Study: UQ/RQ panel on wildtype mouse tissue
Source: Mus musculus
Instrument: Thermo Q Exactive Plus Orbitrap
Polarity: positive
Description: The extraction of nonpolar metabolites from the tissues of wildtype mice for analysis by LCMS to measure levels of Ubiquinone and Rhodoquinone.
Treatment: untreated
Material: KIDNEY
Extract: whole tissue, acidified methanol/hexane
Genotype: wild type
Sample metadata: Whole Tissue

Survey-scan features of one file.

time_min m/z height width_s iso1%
9.72 968.375 5.3e4 2 -
9.72 893.473 4.9e4 1 -
9.72 802.484 4.8e4 1 -
9.72 974.404 4.4e4 2 78
9.72 869.967 3.8e4 2 -
9.72 839.469 3.5e4 2 -
9.72 937.517 3.4e4 1 -
9.72 944.367 3.3e4 1 -
9.72 927.518 3.3e4 1 -
9.72 852.975 3.0e4 2 -
9.72 849.981 2.6e4 1 -
9.72 856.990 2.2e4 1 -
9.72 870.993 2.2e4 1 -
9.72 824.962 2.1e4 2 -
9.72 612.861 2.1e4 3 -
9.72 915.955 1.9e4 1 -
9.72 885.477 5.9e4 2 -
9.72 632.771 5.0e4 1 52
9.72 911.520 4.9e4 1 -
9.72 613.364 4.5e4 3 97
9.72 837.492 4.4e4 1 -
9.72 631.779 3.6e4 2 -
9.72 622.745 3.4e4 2 -
9.72 867.988 3.4e4 2 -
9.72 623.742 3.4e4 1 -
9.72 663.336 3.1e4 2 -
9.72 797.599 3.0e4 1 -
9.72 892.481 2.9e4 1 -
9.72 621.751 2.9e4 1 -
9.72 805.021 2.6e4 2 -
9.72 847.968 2.5e4 1 -
9.72 945.944 2.4e4 2 -
9.72 611.721 2.1e4 2 -
9.72 689.727 2.0e4 1 -
9.72 702.192 1.9e4 1 -
9.73 613.138 2.9e4 1 -
9.73 885.986 2.5e4 1 -
9.73 983.400 2.3e4 1 -
9.73 997.416 2.1e4 2 85
9.73 944.519 5.7e4 1 -
9.73 935.423 4.8e4 1 -
9.73 974.383 3.5e4 1 -
9.73 729.413 2.9e4 6 -
9.73 807.001 2.7e4 2 -
9.73 707.383 2.5e4 1 -
9.73 836.983 2.2e4 1 -
9.73 762.630 5.4e4 1 -
9.73 600.856 4.4e4 4 43
9.73 897.467 4.0e4 1 -
9.73 967.389 3.8e4 3 -
9.73 975.383 3.8e4 2 -
9.73 931.935 2.8e4 1 -
9.73 731.579 2.6e4 1 -
9.73 614.368 6.5e4 3 40
9.73 604.364 4.1e4 3 -
9.73 973.409 2.9e4 2 -
9.73 995.400 2.4e4 2 -
9.73 608.368 2.4e4 3 -
9.73 932.458 2.1e4 1 -
9.73 614.143 1.9e4 2 -
9.74 883.450 6.1e4 1 -
9.74 605.870 5.6e4 4 115
9.74 880.475 4.1e4 1 -
9.74 860.980 4.0e4 2 -
9.74 917.456 3.2e4 1 -
9.74 880.995 3.0e4 2 -
9.74 706.405 2.5e4 5 134
9.74 924.964 2.3e4 1 -
9.74 891.979 2.3e4 1 -
9.74 963.406 2.3e4 2 -
9.74 701.411 2.1e4 5 -
9.74 605.357 5.0e4 2 -
9.74 869.977 3.8e4 1 -
9.74 847.966 3.5e4 3 -
9.74 805.465 3.4e4 3 -
9.74 894.968 3.4e4 1 -
9.74 919.502 3.4e4 1 -
9.74 987.391 3.3e4 2 -
9.74 903.968 2.9e4 2 125
9.74 829.960 2.7e4 1 -
9.74 901.971 2.6e4 2 -
9.74 899.964 2.5e4 4 -
9.74 918.958 2.4e4 1 -
9.74 944.953 2.3e4 1 -
9.74 837.970 2.3e4 4 -
9.74 912.971 2.2e4 2 -
9.74 907.964 2.1e4 1 -
9.74 684.892 6.1e4 3 108
9.74 827.462 5.9e4 5 -
9.74 600.358 4.9e4 4 -
9.74 854.970 4.7e4 4 83
9.74 857.968 4.6e4 2 -
9.74 866.980 4.5e4 2 -
9.74 614.873 4.3e4 4 -
9.74 870.972 3.9e4 3 -
9.74 848.985 3.0e4 2 -
9.74 902.767 2.9e4 4 -
9.74 966.403 2.9e4 3 -
9.74 948.943 2.5e4 2 -
9.74 940.941 2.5e4 1 -
